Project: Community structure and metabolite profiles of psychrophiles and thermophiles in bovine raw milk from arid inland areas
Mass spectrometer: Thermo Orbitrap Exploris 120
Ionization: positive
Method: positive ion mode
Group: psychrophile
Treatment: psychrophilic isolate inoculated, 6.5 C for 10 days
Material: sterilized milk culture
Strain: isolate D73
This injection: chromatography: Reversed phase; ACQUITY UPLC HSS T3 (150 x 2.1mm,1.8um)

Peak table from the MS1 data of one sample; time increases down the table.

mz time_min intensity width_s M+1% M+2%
313.3302 5.84 4.5e4 8 - -
223.1695 5.84 4.4e4 4 - -
669.1761 5.84 4.4e4 5 - -
135.0805 5.85 3.1e5 2 - -
483.2495 5.85 1.0e5 3 - -
459.2575 5.85 9.2e4 2 - -
672.4278 5.85 8.3e4 4 - -
298.3110 5.85 7.8e4 3 - -
235.0693 5.85 7.6e4 3 - -
476.2649 5.85 7.6e4 3 - -
398.3266 5.85 6.5e4 3 - -
820.5346 5.85 5.2e4 3 - -
310.3110 5.85 4.9e4 22 - -
645.2120 5.85 4.7e4 1 - -
239.2008 5.85 4.4e4 1 - -
397.2015 5.85 3.7e5 3 31 -
446.2545 5.85 1.5e5 3 34 -
374.3423 5.85 1.4e5 23 - -
715.2896 5.85 1.1e5 2 55 -
236.0696 5.85 9.7e4 2 - -
518.1360 5.85 8.0e4 2 - -
505.1822 5.85 6.5e4 1 - -
103.9558 5.85 6.1e4 19 - -
277.0964 5.85 5.8e4 2 - -
417.2404 5.85 4.9e4 9 - -
395.3681 5.85 4.4e4 3 - -
867.3730 5.86 3.2e5 2 49 25
119.0834 5.86 2.8e5 2 - -
295.1180 5.86 2.7e5 2 - -
450.2908 5.86 2.2e5 2 38 -
257.0819 5.86 1.8e5 2 31 -
165.0759 5.86 1.5e5 2 - -
515.2759 5.86 1.4e5 3 41 -
255.5827 5.86 1.3e5 2 - -
299.1493 5.86 1.2e5 2 - -
306.2433 5.86 1.1e5 3 - -
663.2598 5.86 1.1e5 2 - -
554.2735 5.86 8.2e4 4 - -
372.3479 5.86 6.0e4 3 - -
314.3425 5.86 4.5e4 2 - -
